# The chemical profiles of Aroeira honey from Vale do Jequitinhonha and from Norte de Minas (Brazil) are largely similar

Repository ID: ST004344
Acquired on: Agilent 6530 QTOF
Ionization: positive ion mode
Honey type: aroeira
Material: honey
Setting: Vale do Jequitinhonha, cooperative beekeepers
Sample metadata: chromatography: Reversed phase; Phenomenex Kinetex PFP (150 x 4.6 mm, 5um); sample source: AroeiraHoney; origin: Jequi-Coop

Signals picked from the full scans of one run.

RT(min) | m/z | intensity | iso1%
8.64 | 244.100 | 1.4e3 | -
8.64 | 297.029 | 1.3e3 | -
8.65 | 232.133 | 3.2e3 | -
8.65 | 365.134 | 2.9e3 | -
8.65 | 176.070 | 2.5e3 | -
8.65 | 151.076 | 1.2e3 | -
8.65 | 109.075 | 1.1e3 | -
8.66 | 118.086 | 2.7e3 | -
8.66 | 431.182 | 2.5e3 | -
8.66 | 158.060 | 2.3e3 | -
8.66 | 354.123 | 1.7e3 | -
8.66 | 347.124 | 3.9e3 | -
8.66 | 280.145 | 2.1e3 | -
8.66 | 432.179 | 1.1e3 | -
8.67 | 405.167 | 3.1e3 | -
8.67 | 149.056 | 1.8e3 | -
8.67 | 321.143 | 1.2e3 | -
8.68 | 405.164 | 3.4e3 | -
8.68 | 287.106 | 2.3e3 | -
8.68 | 320.149 | 1.6e3 | -
8.68 | 267.118 | 1.3e3 | -
8.68 | 293.151 | 1.1e3 | -
8.69 | 283.108 | 1.4e3 | -
8.69 | 265.023 | 1.4e3 | -
8.70 | 161.060 | 3.3e3 | -
8.70 | 279.160 | 2.5e3 | -
8.70 | 445.796 | 2.0e3 | -
8.70 | 353.303 | 2.0e3 | -
8.70 | 179.071 | 1.9e3 | -
8.70 | 123.098 | 1.9e3 | -
8.70 | 158.153 | 1.2e3 | -
8.70 | 304.128 | 1.2e3 | -
8.70 | 123.114 | 1.1e3 | -
8.71 | 275.146 | 5.0e3 | 20
8.71 | 297.240 | 4.9e3 | -
8.71 | 329.171 | 4.3e3 | 18
8.71 | 393.297 | 4.1e3 | 28
8.71 | 391.284 | 3.1e3 | 29
8.71 | 315.156 | 2.9e3 | -
8.71 | 256.109 | 2.6e3 | -
8.71 | 414.270 | 2.5e3 | -
8.71 | 273.185 | 2.2e3 | -
8.71 | 579.292 | 2.1e3 | -
8.71 | 325.271 | 1.8e3 | -
8.71 | 320.186 | 1.6e3 | 28
8.71 | 371.316 | 1.3e3 | -
8.71 | 299.160 | 1.2e3 | -
8.71 | 261.044 | 1.2e3 | -
8.71 | 245.082 | 1.2e3 | -
8.71 | 419.317 | 1.2e3 | -
8.71 | 275.238 | 1.1e3 | -
8.71 | 122.967 | 1.3e3 | -
8.71 | 943.992 | 1.3e3 | -
8.71 | 217.104 | 1.3e3 | -
8.71 | 109.064 | 1.1e3 | -
8.72 | 349.139 | 2.1e3 | -
8.72 | 167.035 | 1.4e3 | -
8.72 | 107.085 | 1.4e3 | -
8.73 | 198.079 | 1.4e3 | -
8.74 | 211.087 | 4.4e3 | 16
8.74 | 271.108 | 3.8e3 | -
8.74 | 155.154 | 3.1e3 | -
8.75 | 134.893 | 1.3e3 | -
8.75 | 138.963 | 1.1e3 | -
8.76 | 197.071 | 1.6e3 | -
8.76 | 217.108 | 1.1e3 | -
8.77 | 116.931 | 1.3e3 | -
8.77 | 246.149 | 2.5e3 | -
8.78 | 266.129 | 3.5e3 | -
8.78 | 499.142 | 3.2e3 | -
8.78 | 299.103 | 3.0e3 | 15
8.78 | 108.080 | 1.6e3 | -
8.78 | 263.139 | 1.5e3 | -
8.78 | 186.149 | 1.2e3 | -
8.80 | 216.979 | 1.2e3 | -
8.81 | 151.111 | 2.0e3 | -
8.81 | 144.083 | 1.3e3 | -
8.81 | 211.147 | 1.2e3 | -
8.82 | 109.101 | 2.2e3 | -
8.82 | 169.122 | 1.5e3 | -
8.82 | 422.227 | 1.1e3 | -
8.82 | 127.074 | 1.1e3 | -
8.82 | 243.093 | 2.9e3 | -
8.82 | 465.185 | 2.1e3 | -
8.82 | 310.145 | 1.7e3 | -
8.82 | 123.117 | 1.7e3 | -
8.82 | 279.067 | 1.6e3 | -
8.82 | 349.100 | 1.2e3 | -
8.83 | 255.112 | 1.8e3 | -
8.83 | 376.101 | 1.7e3 | -
8.83 | 223.062 | 1.1e3 | -
8.83 | 313.122 | 1.1e3 | -
8.84 | 235.026 | 2.2e3 | -
8.84 | 193.017 | 2.1e3 | -
8.84 | 315.154 | 2.0e3 | -
8.84 | 359.131 | 1.9e3 | -
8.84 | 139.068 | 1.8e3 | -
8.84 | 587.190 | 1.5e3 | -
8.84 | 629.186 | 1.5e3 | -
8.84 | 175.007 | 1.3e3 | -
